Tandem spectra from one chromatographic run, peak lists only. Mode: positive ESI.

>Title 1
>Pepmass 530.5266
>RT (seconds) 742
 mass/charge       Height
      97.072           12
     109.073           12
     131.070           13
     133.082           12
     152.096            9
     167.104           10
     181.050           11
     210.056            9
     215.116           11
     255.291           10
     289.248           13
     291.996           12
     350.053           11
     359.190            8
     380.375           13
     389.230           12
     392.102           10
     394.302           13
     395.190            8
     475.746           10
     482.310           10
     485.100           10
     490.557           12
     495.597           10
     527.034           14
     528.548           30
     528.692           11
     530.528          100

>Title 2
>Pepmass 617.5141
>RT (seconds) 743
 mass/charge       Height
     100.076            8
     111.091           10
     121.066            9
     124.081           11
     133.092           12
     156.133           10
     185.214            9
     188.101            9
     219.128           10
     227.208            9
     284.293            8
     291.250            9
     295.164           10
     308.311           10
     338.341           10
     341.289            8
     367.274            9
     436.275           10
     449.468            9
     483.875           11
     496.075           11
     496.394           10
     497.294            9
     508.556            9
     534.577            8
     555.566           10
     614.532            8
     617.512          100

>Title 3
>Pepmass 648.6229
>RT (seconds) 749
 mass/charge       Height
     103.040           10
     109.099           13
     125.073           10
     127.108           11
     139.080           10
     139.113           13
     143.082           10
     209.114           10
     233.282           10
     234.839           10
     252.266           18
     253.265           10
     264.268          100
     265.269           28
     276.012           13
     282.276           38
     283.278           12
     284.309           11
     330.962           10
     371.131           11
     415.421           11
     494.542           16
     538.572           10
     540.997           10
     628.593           10
     630.154           13
     631.622           11
     646.622           47

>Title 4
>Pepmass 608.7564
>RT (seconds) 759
 mass/charge       Height
      97.094            9
     109.968           10
     178.004            9
     251.255            9
     261.186           10
     268.335            8
     273.162            9
     282.355          100
     283.355           27
     284.337           15
     296.372            9
     297.263            9
     323.193            9
     338.414            9
     339.292            9
     437.353           12
     509.614            8
     520.654           22
     521.644           11
     521.653            8
     539.724            9
     550.547            9
     554.692            9
     588.624            8
     605.669           12
     606.486           11
     606.654           10
     606.787           10

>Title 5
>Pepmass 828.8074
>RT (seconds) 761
 mass/charge       Height
     139.165           13
     166.113           12
     184.097           15
     223.265           13
     247.282           13
     264.303           99
     265.308           27
     273.122           14
     282.317           25
     309.332           15
     356.400           12
     407.342           13
     472.413           14
     486.301           15
     509.292           14
     522.674           19
     618.691           23
     630.705           64
     631.715           28
     632.718           31
     634.745           13
     648.718          100
     649.712           42
     650.741           13
     810.785           16
     811.783           23
     811.817           23
     826.866           17

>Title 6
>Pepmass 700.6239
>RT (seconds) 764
 mass/charge       Height
     132.103            9
     155.113           10
     184.071          100
     185.079            9
     213.010            9
     250.946            8
     296.325           10
     312.352            9
     331.299           14
     355.087            9
     445.229           11
     494.563           14
     495.579           12
     495.663           10
     512.559           11
     543.483            9
     557.530           12
     568.519           12
     580.143           10
     597.497           10
     633.552           14
     634.561           11
     638.515            9
     644.506            9
     651.687           12
     661.604            9
     697.607           13
     698.595           14

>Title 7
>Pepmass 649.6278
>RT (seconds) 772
 mass/charge       Height
     140.080            4
     206.897            6
     209.208            4
     252.267           14
     253.272            5
     260.164            4
     264.266          100
     265.268           19
     266.274            7
     282.276           19
     283.270            4
     288.267            4
     289.230            4
     292.258            4
     297.232            4
     297.281            6
     298.347            4
     365.119            4
     369.309            4
     374.380            5
     390.374            7
     463.749            4
     510.528            4
     600.605            6
     646.605           12
     647.542            6
     647.621           12
     647.758            4

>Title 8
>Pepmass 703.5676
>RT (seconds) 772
 mass/charge       Height
     104.106           10
     124.085            7
     184.071          100
     185.073           12
     185.097            8
     275.189            9
     279.147            7
     350.166            7
     371.164            9
     427.470            7
     448.375            8
     451.414            9
     471.340            8
     475.556            8
     494.564           31
     510.545           13
     513.570            9
     539.618            9
     559.463            8
     565.554            7
     618.545            8
     643.519            7
     643.586            7
     644.573            7
     645.610           10
     700.187            9
     700.633           10
     701.581            7

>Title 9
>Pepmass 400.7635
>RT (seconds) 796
 mass/charge       Height
     135.117            8
     155.029           10
     179.161            7
     184.073          100
     185.999            9
     195.189            7
     224.056           10
     231.074            8
     250.065           10
     255.999            9
     256.063            7
     264.087            9
     266.092            8
     273.120            7
     275.019            8
     286.149            7
     294.150            7
     295.158            9
     302.145           11
     310.132            9
     310.314           10
     320.192            9
     321.192            7
     339.211            8
     362.258            8
     371.748            8
     379.246            8
     388.207           10

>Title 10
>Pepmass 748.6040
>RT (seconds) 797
 mass/charge       Height
      92.040           11
     119.082           13
     127.876           11
     164.013           10
     164.069           10
     168.067           16
     181.122           13
     184.073          100
     186.078           11
     193.191           13
     208.118           11
     214.110           12
     264.267           11
     267.284           15
     269.228           11
     316.316           10
     338.271           14
     346.861           14
     361.273           16
     387.282           23
     464.072           15
     473.973           11
     499.866           10
     521.834           10
     605.548           21
     606.542           10
     608.616           13
     651.625           12

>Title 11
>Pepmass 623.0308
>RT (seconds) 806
 mass/charge       Height
     104.105           37
     232.003           48
     266.912           38
     291.005           46
     292.955           48
     316.986           42
     318.995           45
     414.798           43
     415.968           43
     430.234           38
     444.870           47
     450.788           44
     456.283           47
     462.772           51
     479.003           59
     479.177           48
     481.176           50
     481.407           45
     484.347           36
     495.040           47
     510.901           47
     520.525           38
     521.024           59
     525.917           45
     539.668           57
     540.015          100
     611.691           53
     623.037           89

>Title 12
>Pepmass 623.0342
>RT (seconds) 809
 mass/charge       Height
     250.935           38
     265.915           49
     288.890           46
     290.924           41
     356.831           39
     357.948           43
     363.998           42
     376.026           38
     380.259           58
     406.785           41
     414.073           64
     415.969           39
     430.753           46
     455.959           47
     477.990           75
     487.940           39
     497.958           42
     502.742           46
     513.910           48
     526.883           41
     529.798           49
     540.003          100
     553.810           48
     558.061           51
     573.117           39
     581.144           56
     611.828           47
     620.388           41

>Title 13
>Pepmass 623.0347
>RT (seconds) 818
 mass/charge       Height
     175.962           26
     268.199           34
     270.924           26
     274.924           22
     315.960           22
     315.988           24
     336.949           27
     354.942           23
     360.846           31
     415.957           22
     415.987           27
     416.878           23
     440.983           24
     465.551           27
     475.996           47
     477.977           24
     495.996           28
     510.622           30
     538.740           23
     540.006           76
     541.005           40
     541.169           28
     559.015           26
     581.619           32
     586.847           25
     614.728           26
     621.330           28
     623.029          100

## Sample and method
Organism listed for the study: Pseudomonas aeruginosa group
Acquired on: maXis
Study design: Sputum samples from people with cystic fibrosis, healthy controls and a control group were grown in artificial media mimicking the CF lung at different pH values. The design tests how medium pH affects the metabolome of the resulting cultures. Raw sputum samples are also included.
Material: sputum culture in artificial CF medium
Health: cystic fibrosis
Setting: pH 5.5
Data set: WinCF pH Experiments
Tags: cystic fibrosis
